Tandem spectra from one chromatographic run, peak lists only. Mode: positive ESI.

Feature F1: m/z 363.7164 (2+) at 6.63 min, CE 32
strong (>30%): 70.0657 84.0811 87.0558 116.0705 132.0780 346.6908 385.2602 484.3237
medium (5-30%): 86.0959 346.2023

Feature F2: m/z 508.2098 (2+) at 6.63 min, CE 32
strong (>30%): 110.0714 201.1234
medium (5-30%): 86.0965 120.0655 130.0658 156.1022 229.1185 253.0928 482.1651 787.3030

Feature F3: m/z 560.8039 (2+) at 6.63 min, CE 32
strong (>30%): 86.0964 129.1022 136.0758 215.1391 243.1354 666.3206
medium (5-30%): 185.1647 197.1289 226.1198 356.2172

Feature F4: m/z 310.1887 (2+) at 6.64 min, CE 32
strong (>30%): 287.1860 310.1900
medium (5-30%): 110.0720 255.1773 255.6770 264.1831 278.1817 278.6796 287.6863 301.1838

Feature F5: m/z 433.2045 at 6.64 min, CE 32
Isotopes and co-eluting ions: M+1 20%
strong (>30%): 433.2046
weak (<5%): 70.0652 110.0718

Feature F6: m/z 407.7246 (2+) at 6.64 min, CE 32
strong (>30%): 70.0653 88.0397 133.0600 203.1038 244.0930 472.2849 499.2600 571.3575
medium (5-30%): 86.0964 239.1501

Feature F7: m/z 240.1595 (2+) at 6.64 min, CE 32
strong (>30%): 81.0697 84.0448 84.0807 129.0655 181.9173 200.1535 222.1496 222.6516 226.0414 231.1538

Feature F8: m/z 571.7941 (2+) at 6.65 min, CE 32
strong (>30%): 84.0446 86.0966 110.0716 129.1027 347.1554 571.7977
medium (5-30%): 84.0810 130.0485 147.0763 185.0929

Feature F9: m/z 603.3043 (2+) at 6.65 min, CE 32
strong (>30%): 86.0966 110.0716
medium (5-30%): 84.0446 84.0810 101.0712 129.1022 131.1186 156.0774 723.3721 723.7090

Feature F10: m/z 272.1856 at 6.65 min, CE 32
strong (>30%): 85.0287 202.9106 212.1757 258.9011 272.1881
medium (5-30%): 201.9180 203.8856 213.1107 230.9084 257.9053

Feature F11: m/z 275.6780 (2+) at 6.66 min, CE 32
strong (>30%): 55.2871 80.3762 103.5152 115.4914 162.9227 243.1409 260.9016 264.4250 266.6761

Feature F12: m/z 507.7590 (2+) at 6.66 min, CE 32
strong (>30%): 84.0446 86.0966 102.0551 110.0713 129.1024 201.1238 261.1553 332.1925 431.2620 471.1701

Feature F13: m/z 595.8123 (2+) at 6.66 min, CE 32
strong (>30%): 84.0445 86.0965 101.0713 110.0716 136.0758 182.0813 235.1453 1169.3472
medium (5-30%): 129.1026 293.1122

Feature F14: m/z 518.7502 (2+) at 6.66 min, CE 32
strong (>30%): 518.7504
medium (5-30%): 84.0444 84.0808 102.0551 110.0715 120.0810 129.1022 130.0863 147.1127 471.1747

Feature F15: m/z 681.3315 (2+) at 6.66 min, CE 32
strong (>30%): 101.0708 110.0715 129.1022 136.0756 159.0770
medium (5-30%): 141.0658 216.0975 219.1344 628.8063 1143.5107

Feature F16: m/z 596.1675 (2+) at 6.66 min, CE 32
strong (>30%): 86.0966 136.0758 235.1441 596.1631
medium (5-30%): 84.0445 101.0710 110.0715 129.1021 182.0817 1169.3563

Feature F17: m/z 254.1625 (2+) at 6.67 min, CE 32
strong (>30%): 81.0698 99.0808 114.1026 236.1525 245.1570 288.1950 347.2432
medium (5-30%): 70.0651 238.1759 240.9388

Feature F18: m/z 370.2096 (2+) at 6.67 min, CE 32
strong (>30%): 84.0444
medium (5-30%): 213.0846 241.0825 302.7609 302.8277 334.1854 334.6795 343.1970 463.3112 481.3208

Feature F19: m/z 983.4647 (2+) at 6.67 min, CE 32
strong (>30%): 983.4537
medium (5-30%): 319.1404 1051.5081
weak (<5%): 224.1022 235.1194 329.1464 817.3973 871.3998 892.9324 974.9463

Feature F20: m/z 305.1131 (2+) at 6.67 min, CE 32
strong (>30%): 60.0447 84.0446 99.0808 130.0500 202.8730 218.8688 220.8842 261.6002 296.1111 492.1693

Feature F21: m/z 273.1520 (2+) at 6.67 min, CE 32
strong (>30%): 202.9107 258.9007
medium (5-30%): 81.0699 99.0806 202.8741 218.8680 220.8855 230.9060 240.8921 259.9014

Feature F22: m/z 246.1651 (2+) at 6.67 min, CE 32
strong (>30%): 183.9123 199.9430 213.9589 217.9547
medium (5-30%): 85.0286 185.9270 201.9232 203.9393 231.9705 237.1597

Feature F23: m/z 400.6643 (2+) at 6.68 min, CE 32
strong (>30%): 82.1983 86.0962 110.0709 194.9222 216.3916 368.4129 373.3130

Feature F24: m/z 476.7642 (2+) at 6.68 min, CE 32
strong (>30%): 86.0965 156.0770
medium (5-30%): 101.0709 110.0715 143.1186 171.1130 269.1607 476.7623 782.4162 839.4341

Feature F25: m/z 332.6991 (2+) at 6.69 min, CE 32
strong (>30%): 72.0808 110.0721 309.6943
medium (5-30%): 213.0984 300.6914 314.6878 426.2784 444.2838 529.3057 547.3075

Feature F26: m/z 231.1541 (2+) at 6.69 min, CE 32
strong (>30%): 84.0810 84.9595 170.9145 183.9119 198.9832 199.0213 200.1541 203.0177 217.0336 222.1483

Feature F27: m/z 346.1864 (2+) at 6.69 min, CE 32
strong (>30%): 60.0558 84.0443 110.0714 156.0764 216.0029 249.0986 297.1843 315.1949 328.1771 341.1589

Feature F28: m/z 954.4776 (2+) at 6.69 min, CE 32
strong (>30%): 223.1446 932.4692 932.9698 933.4631
medium (5-30%): 213.1606 241.1544 755.8650 923.9625 1510.6907 1511.6797

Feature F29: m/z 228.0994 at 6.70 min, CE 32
strong (>30%): 228.0992
medium (5-30%): 168.9248 183.9127 185.9278 186.9356 203.9392
weak (<5%): 196.9203 201.9230 213.9199 213.9606

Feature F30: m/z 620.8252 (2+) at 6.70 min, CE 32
strong (>30%): 86.0965 101.0712 102.0551 110.0715 129.1023 147.0765 185.1650 751.0430 751.3751 756.7123

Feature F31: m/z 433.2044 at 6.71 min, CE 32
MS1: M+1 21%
strong (>30%): 433.2038
weak (<5%): 70.0653 72.0802 84.0442 84.0804 110.0707 131.9400

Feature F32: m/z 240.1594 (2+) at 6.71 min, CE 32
strong (>30%): 200.1530 222.1490 226.0413
medium (5-30%): 81.0696 84.0803 181.9167 199.1449 222.6492 224.5731 231.1539

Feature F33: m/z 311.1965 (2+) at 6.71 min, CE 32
strong (>30%): 256.1860 265.1913 288.1938 311.1978
medium (5-30%): 110.0714 256.6849 279.1882 279.6873 288.6957 302.1913

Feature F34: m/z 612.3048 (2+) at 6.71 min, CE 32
strong (>30%): 86.0965 101.0710 110.0714 201.1236 734.7219 735.0559
medium (5-30%): 129.1021 132.1021 692.0356 735.3871

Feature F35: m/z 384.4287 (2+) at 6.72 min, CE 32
strong (>30%): 202.8717 208.8836 368.4169 368.9153
medium (5-30%): 84.0436 203.8822 276.9481 304.9371 308.9324 322.9520

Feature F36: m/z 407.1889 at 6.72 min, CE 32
strong (>30%): 407.1883
medium (5-30%): 302.7934
weak (<5%): 84.0442 110.0706 113.9422 137.0856 275.1074 390.8521

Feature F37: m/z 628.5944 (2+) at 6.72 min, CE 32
strong (>30%): 110.0714 129.1024 130.0499 136.0757 147.0768 201.1237
medium (5-30%): 101.0708 756.3817 789.0960 789.4261

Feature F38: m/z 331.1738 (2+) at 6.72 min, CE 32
strong (>30%): 72.0809 90.0552 203.1022 231.0987 360.1418
medium (5-30%): 86.0970 110.0711 237.1319 302.8279 473.2211

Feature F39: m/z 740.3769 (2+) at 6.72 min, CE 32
strong (>30%): 110.0714 129.1021 460.2817 698.0499 698.3391 736.1120 1046.4979 1047.0048
medium (5-30%): 420.2402 867.4736

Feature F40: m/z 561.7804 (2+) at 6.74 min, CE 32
strong (>30%): 110.0713 156.0767 212.1395 561.7815
medium (5-30%): 113.0708 136.0752 240.1344 669.3317 784.3610 883.4336

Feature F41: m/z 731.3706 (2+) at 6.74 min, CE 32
strong (>30%): 120.0808 129.1024 709.8706 731.3649
medium (5-30%): 110.0714 253.1172 566.2408 710.3666 722.8630 896.5036

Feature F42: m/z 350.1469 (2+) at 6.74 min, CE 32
strong (>30%): 328.1348
medium (5-30%): 72.0806 74.0601 84.0443 218.8687 291.1078 292.6158 314.6284 328.6358 336.9256

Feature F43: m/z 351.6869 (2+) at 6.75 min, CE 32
strong (>30%): 72.0808 86.0965 133.0607 259.0923
medium (5-30%): 84.0442 87.0555 88.0395 231.0967 354.1651 372.1747

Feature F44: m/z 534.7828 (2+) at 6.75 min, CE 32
strong (>30%): 84.0443 84.0807 86.0965 110.0714 129.1028 136.0753 173.1288
medium (5-30%): 102.0550 156.0767 201.1248

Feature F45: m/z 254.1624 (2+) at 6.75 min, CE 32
strong (>30%): 81.0699 99.0808 114.1041 158.1127 214.1570 223.1623 236.1525 245.1595
medium (5-30%): 100.0759 167.1188

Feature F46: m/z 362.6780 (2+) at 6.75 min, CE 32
strong (>30%): 86.0964 120.0810 249.1238
medium (5-30%): 72.0809 84.0442 130.0504 133.0608 155.0429 243.1350 254.1103

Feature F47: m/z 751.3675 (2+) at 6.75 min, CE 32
strong (>30%): 110.0712 129.1021 136.0747
medium (5-30%): 245.0781 301.1310 738.9784 739.3301 745.3447 746.3669 747.1589

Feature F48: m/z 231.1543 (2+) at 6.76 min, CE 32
strong (>30%): 84.0807 84.9597 171.0139 183.9127 198.9869 200.1539 203.0184 217.0345 222.1510
medium (5-30%): 81.0693

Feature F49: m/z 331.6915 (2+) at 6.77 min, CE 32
strong (>30%): 72.0809 110.0713 213.0969
medium (5-30%): 237.1336 308.6895 312.1660 313.6828 315.1948 442.2704 545.2977

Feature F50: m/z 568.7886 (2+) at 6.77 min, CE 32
strong (>30%): 110.0715 156.0768 212.1392 240.1341 568.7856 897.4409
medium (5-30%): 113.0709 669.3323 798.3750 898.4449

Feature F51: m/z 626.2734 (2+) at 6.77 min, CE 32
strong (>30%): 110.0715 201.1237 626.2803
medium (5-30%): 101.0711 209.1403 237.1350 473.7020 752.3937 752.7233 753.0591

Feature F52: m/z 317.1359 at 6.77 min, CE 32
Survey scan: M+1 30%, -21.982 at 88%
strong (>30%): 317.1354
medium (5-30%): 84.0806
weak (<5%): 110.0714 156.0776 217.0814

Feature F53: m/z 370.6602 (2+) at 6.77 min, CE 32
strong (>30%): 84.0442 311.1468 317.6397 326.1481 353.1409 353.6522 361.6508 362.1546 513.4227

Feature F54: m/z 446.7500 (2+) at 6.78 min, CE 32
strong (>30%): 70.0652 181.1162 213.1227 243.6390 292.1653 330.2178 389.2191
medium (5-30%): 195.1144 244.1414 292.6713

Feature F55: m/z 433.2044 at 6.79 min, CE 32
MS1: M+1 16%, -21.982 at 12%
strong (>30%): 433.2046
weak (<5%): 84.0801 108.3083 110.0709

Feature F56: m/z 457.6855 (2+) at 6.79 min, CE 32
strong (>30%): 110.0714 201.1235
medium (5-30%): 86.0965 88.0394 141.1024 156.1019 202.1266 229.1184 253.0930 686.2536

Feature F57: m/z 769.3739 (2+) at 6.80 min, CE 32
strong (>30%): 110.0715 129.1024 157.0973 204.1348 235.1182 389.2141 623.3267 657.3157 657.8177
medium (5-30%): 185.0928

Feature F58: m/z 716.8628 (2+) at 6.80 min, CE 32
strong (>30%): 136.0759
medium (5-30%): 102.0551 110.0715 129.1021 137.0792 147.0767 235.1445 320.1243 785.6458 785.9056

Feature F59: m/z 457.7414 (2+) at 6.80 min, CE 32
strong (>30%): 201.1235
medium (5-30%): 86.0965 88.0394 110.0714 141.1024 156.1020 202.1264 229.1185 253.0931 686.2532

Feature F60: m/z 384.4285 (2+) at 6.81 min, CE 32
strong (>30%): 81.0702 110.0721 202.8703 300.4340 368.4168
medium (5-30%): 61.7719 110.3575

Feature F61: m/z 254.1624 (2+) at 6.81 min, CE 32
strong (>30%): 81.0703 99.0804 114.1025 214.1568 223.1631 236.1520 245.1572
medium (5-30%): 158.1144 167.1188 236.6548

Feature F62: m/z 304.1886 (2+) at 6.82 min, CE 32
strong (>30%): 249.1779 258.1829 272.1805 281.1863 304.1898
medium (5-30%): 110.0713 249.6789 272.6776 281.6870 295.1824

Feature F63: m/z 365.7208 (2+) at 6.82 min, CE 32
strong (>30%): 86.0965 129.1023 197.1287
medium (5-30%): 84.0445 84.0810 148.0605 242.1862 247.1291 375.2228 488.3088

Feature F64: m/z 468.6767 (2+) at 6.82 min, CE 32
strong (>30%): 110.0715 159.0919 201.1235 468.6760
medium (5-30%): 86.0965 88.0397 188.0706 253.0923 480.1674 708.2355

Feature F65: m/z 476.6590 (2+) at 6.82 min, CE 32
strong (>30%): 159.0920 467.6544 476.6600
medium (5-30%): 110.0716 130.0656 132.0808 188.0704 374.6120 419.1448 468.1530

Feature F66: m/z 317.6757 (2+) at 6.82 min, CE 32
strong (>30%): 110.0712 130.0655 156.0779 188.0716 249.1002
medium (5-30%): 136.0762 159.0923 221.1032 267.1106 297.1830

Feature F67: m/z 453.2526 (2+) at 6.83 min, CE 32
strong (>30%): 84.0448 84.0810 110.0712 129.1033 136.0766 444.2555 453.2571
medium (5-30%): 70.0656 72.0812 86.0966

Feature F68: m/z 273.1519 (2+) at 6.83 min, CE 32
strong (>30%): 110.0714 156.0771 195.0869 213.0981 258.9004 297.1837 315.1950
medium (5-30%): 167.0921 202.9104 264.1483

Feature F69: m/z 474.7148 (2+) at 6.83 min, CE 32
strong (>30%): 70.0653 84.0443 86.0964 110.0715 120.0812 129.1028 213.0939 216.0986 231.1155
medium (5-30%): 310.1477

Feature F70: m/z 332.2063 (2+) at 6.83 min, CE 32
strong (>30%): 56.1137 85.0292 189.1146 309.7038

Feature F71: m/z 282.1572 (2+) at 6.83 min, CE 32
strong (>30%): 110.0714 156.0771 195.0873 213.0979 264.1477 297.1843 300.0615 315.1943
medium (5-30%): 122.0712 167.0920

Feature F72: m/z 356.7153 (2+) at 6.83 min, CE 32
strong (>30%): 86.0964 129.1022 197.1285
medium (5-30%): 72.0805 84.0446 84.0805 129.0670 148.0608 247.1273 375.2238

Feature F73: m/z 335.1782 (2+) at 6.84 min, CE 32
strong (>30%): 110.0713 136.0759 156.0767 315.1956 317.1674 319.1408
medium (5-30%): 119.0489 297.1838 301.1284 470.2639

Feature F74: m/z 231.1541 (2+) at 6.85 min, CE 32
strong (>30%): 199.1462
medium (5-30%): 84.0807 143.1021 150.1104 164.1062 198.9844 199.0238 199.6475 208.1525 217.0355

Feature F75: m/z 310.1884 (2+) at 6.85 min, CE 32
strong (>30%): 255.1778 278.1810 287.1859 310.1896
medium (5-30%): 110.0715 255.6761 264.1834 278.6782 287.6870 301.1833

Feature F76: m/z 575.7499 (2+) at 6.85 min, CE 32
strong (>30%): 110.0714 209.1396 575.7498
medium (5-30%): 86.0964 164.1182 237.1345 253.0928 473.7043 474.2065 914.3658

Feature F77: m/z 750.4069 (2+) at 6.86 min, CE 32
strong (>30%): 129.1022 147.0767 185.1649 213.1594 226.1193 257.1205 403.2316 517.2736 588.3093 687.3789

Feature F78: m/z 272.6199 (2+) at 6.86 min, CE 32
strong (>30%): 85.0285 213.1111 258.9002
medium (5-30%): 110.0723 156.0778 202.9116 218.8683 220.8851 230.9080 272.6208

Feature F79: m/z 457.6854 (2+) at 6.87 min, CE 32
strong (>30%): 110.0716 201.1233
medium (5-30%): 86.0966 88.0395 141.1017 156.1028 202.1273 229.1189 253.0918 686.2540

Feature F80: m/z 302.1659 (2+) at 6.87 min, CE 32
strong (>30%): 130.0654 159.0918 188.0706 268.1408 270.1581
medium (5-30%): 86.0964 269.1248 270.6592 284.1558 286.1510

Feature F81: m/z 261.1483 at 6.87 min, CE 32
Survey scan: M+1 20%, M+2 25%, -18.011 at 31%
strong (>30%): 243.1378 261.1459
medium (5-30%): 95.0858 163.0753 183.1164 201.1279 203.1064 215.1426 219.1378 233.1536

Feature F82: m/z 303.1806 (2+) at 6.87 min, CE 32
strong (>30%): 248.1703 270.6605 271.1719 280.1782 303.1831
medium (5-30%): 110.0713 159.0923 257.1750 280.6795 294.1767

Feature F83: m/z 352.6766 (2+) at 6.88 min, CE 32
strong (>30%): 86.0966 106.0502 355.1215
medium (5-30%): 60.0445 84.0446 129.0660 240.0982 317.0973 335.1073 373.1350

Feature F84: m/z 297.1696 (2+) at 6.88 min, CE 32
strong (>30%): 299.0618
medium (5-30%): 81.0697 243.1371 261.1486 265.0193 281.0517 283.0298
weak (<5%): 99.0812 279.1592 300.0631

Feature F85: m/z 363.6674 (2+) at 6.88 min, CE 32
strong (>30%): 86.0965 106.0500 128.0323 240.0970 355.1229
medium (5-30%): 60.0445 84.0446 102.0551 129.0661 377.1049

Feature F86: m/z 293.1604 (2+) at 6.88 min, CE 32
strong (>30%): 130.0655 159.0917 188.0700 268.1403 270.1582
medium (5-30%): 70.0655 86.0968 146.0609 270.6613 353.2338

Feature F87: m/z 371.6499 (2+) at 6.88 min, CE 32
strong (>30%): 84.0447 86.0967 354.1307 362.6444 363.1425
medium (5-30%): 298.6150 319.1309 345.1294 353.1118 371.6499

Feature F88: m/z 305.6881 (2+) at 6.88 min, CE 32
strong (>30%): 81.0701 84.0441 84.0808 130.0499 170.0602 202.8736 218.8696 219.8716 220.8825 296.6833

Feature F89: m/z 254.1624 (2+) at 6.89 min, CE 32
strong (>30%): 81.0701 99.0805 114.1029 214.1581 223.1624 236.1535 245.1572 288.1940 347.2406
medium (5-30%): 236.6542

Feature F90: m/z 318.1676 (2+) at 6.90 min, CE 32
strong (>30%): 110.0715 156.0773 249.0981 267.1073 297.1850 315.1946
medium (5-30%): 84.0445 176.0809 221.1050 333.2021

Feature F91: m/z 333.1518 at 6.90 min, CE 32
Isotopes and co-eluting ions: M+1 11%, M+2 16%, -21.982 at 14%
strong (>30%): 333.1518
weak (<5%): 72.0810 84.0441 218.8692 302.7881 315.1955

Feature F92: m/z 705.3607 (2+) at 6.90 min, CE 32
strong (>30%): 136.0759
medium (5-30%): 102.0551 110.0715 147.0766 235.1442 320.1244 794.4108 794.7473 795.0833 827.7706

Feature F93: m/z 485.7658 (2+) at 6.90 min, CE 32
strong (>30%): 84.0808 86.0966 88.0395 110.0715 129.1023 156.0773 201.1236 476.7607 477.2644
medium (5-30%): 136.0748

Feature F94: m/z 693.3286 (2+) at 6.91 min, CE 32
strong (>30%): 110.0715 120.0808 129.1024 462.2960 682.3653 682.5793
medium (5-30%): 101.0711 130.0506 147.0771 547.3176

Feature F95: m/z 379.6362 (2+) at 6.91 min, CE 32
strong (>30%): 79.8875 84.0439 86.0965 110.0720 120.0818 171.4155 233.1634 261.1559 392.5183 488.7895

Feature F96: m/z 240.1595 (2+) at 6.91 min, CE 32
strong (>30%): 81.0701 99.0797 181.9167 199.1460 208.1526 226.0454 227.0259 229.0045
medium (5-30%): 84.0808 234.1467

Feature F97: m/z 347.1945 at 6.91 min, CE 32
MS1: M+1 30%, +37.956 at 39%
strong (>30%): 70.0650 84.0441 110.0708 114.1028 136.9173 302.8259
medium (5-30%): 146.1731

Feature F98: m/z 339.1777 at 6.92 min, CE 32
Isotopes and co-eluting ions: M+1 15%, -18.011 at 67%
strong (>30%): 321.1696 339.1799
medium (5-30%): 78.9559 103.9368 108.0398 110.0733 121.9117 212.1403 303.1605

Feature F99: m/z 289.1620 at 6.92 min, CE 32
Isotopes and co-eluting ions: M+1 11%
strong (>30%): 289.1634
weak (<5%): 55.9354 81.0695 84.0798 134.0443 242.9273

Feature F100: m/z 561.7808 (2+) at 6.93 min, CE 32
strong (>30%): 84.0446 86.0966 110.0715 136.0760 156.0768 186.1241 212.1406 214.1191 240.1347 561.7812

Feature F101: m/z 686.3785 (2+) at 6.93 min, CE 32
strong (>30%): 101.0711 129.1025 147.0766 185.1650 213.1596 226.1188 275.1714 460.2517
medium (5-30%): 231.0973 571.2991

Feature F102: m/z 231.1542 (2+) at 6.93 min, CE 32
strong (>30%): 199.1465
medium (5-30%): 84.0812 164.1081 183.9129 198.9855 199.0232 199.6483 203.0178 208.1528 217.0356

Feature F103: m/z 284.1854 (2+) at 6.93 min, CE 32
strong (>30%): 85.0285 284.1856
medium (5-30%): 60.0812 95.0859 123.0802 225.1119
weak (<5%): 72.0806 110.0709 144.1013 255.1131

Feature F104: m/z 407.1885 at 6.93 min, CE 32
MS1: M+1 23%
strong (>30%): 407.1889
medium (5-30%): 349.1835

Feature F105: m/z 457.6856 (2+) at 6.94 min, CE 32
strong (>30%): 72.0810 86.0965 104.1071 110.0715 129.1026 184.0733 201.1242 460.2551
medium (5-30%): 84.0444 185.1643

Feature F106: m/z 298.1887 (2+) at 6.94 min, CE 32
strong (>30%): 72.0810 300.0622
medium (5-30%): 99.0806 218.6520 226.5951 282.0509 284.0291 301.0539 369.1360 498.1855

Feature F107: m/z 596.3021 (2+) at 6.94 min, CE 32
strong (>30%): 84.0444 84.0808 86.0965 110.0715 129.1025 136.0758
medium (5-30%): 101.0712 102.0554 147.0759 714.3581

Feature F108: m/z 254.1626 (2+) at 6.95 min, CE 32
strong (>30%): 81.0698 99.0799 114.1029 236.1526 288.1961 347.2447
medium (5-30%): 127.0882 214.1581 240.9360 397.4858

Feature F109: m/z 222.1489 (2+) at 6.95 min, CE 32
strong (>30%): 225.0431
medium (5-30%): 207.0318 227.0218
weak (<5%): 199.1468 209.0135

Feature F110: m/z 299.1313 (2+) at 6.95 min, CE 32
strong (>30%): 72.0809 299.1309
medium (5-30%): 55.0547 154.0569 226.5949 249.5990 351.1323 369.1437 498.1866
weak (<5%): 301.0603

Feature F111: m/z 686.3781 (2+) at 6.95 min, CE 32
strong (>30%): 101.0711 129.1024 147.0764 185.1651 213.1595 226.1190 275.1716 460.2521 571.2958 1031.5361

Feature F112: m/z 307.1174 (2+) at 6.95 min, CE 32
strong (>30%): 72.0809 307.1172 367.1067
medium (5-30%): 84.0445 102.0552 118.0864 171.0488 234.5812 339.1123 496.1512

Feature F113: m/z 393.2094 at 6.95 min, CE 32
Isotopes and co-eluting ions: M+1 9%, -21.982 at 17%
strong (>30%): 393.2096
weak (<5%): 392.9691 393.0178 393.3956 393.4501

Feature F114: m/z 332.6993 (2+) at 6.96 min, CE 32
strong (>30%): 72.0809 110.0711 309.6974
medium (5-30%): 213.0986 300.6930 310.2004 314.6923 426.2764 444.2894 547.3137

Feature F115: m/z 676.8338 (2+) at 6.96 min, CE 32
strong (>30%): 110.0715 438.2452 564.7769 565.2750 676.8352
medium (5-30%): 136.0755 157.0973 204.1333 235.1178 798.3736

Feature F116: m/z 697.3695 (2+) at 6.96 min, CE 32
strong (>30%): 101.0708 110.0715 129.1023 136.0758 697.3698
medium (5-30%): 147.0765 223.1091 685.8395 714.3553 751.0350

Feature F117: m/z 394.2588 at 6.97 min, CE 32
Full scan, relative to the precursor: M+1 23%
strong (>30%): 394.2627
medium (5-30%): 138.0915 152.1072
weak (<5%): 137.0841 139.0992 164.1079 178.1232 234.1497 264.1598 376.2488

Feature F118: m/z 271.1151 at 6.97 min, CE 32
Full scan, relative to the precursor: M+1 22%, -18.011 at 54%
strong (>30%): 200.9162 256.9073 271.1122
medium (5-30%): 108.0779 182.9079 197.0779 228.9110 242.9291

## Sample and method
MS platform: Thermo Q Exactive HF-X Orbitrap
Sample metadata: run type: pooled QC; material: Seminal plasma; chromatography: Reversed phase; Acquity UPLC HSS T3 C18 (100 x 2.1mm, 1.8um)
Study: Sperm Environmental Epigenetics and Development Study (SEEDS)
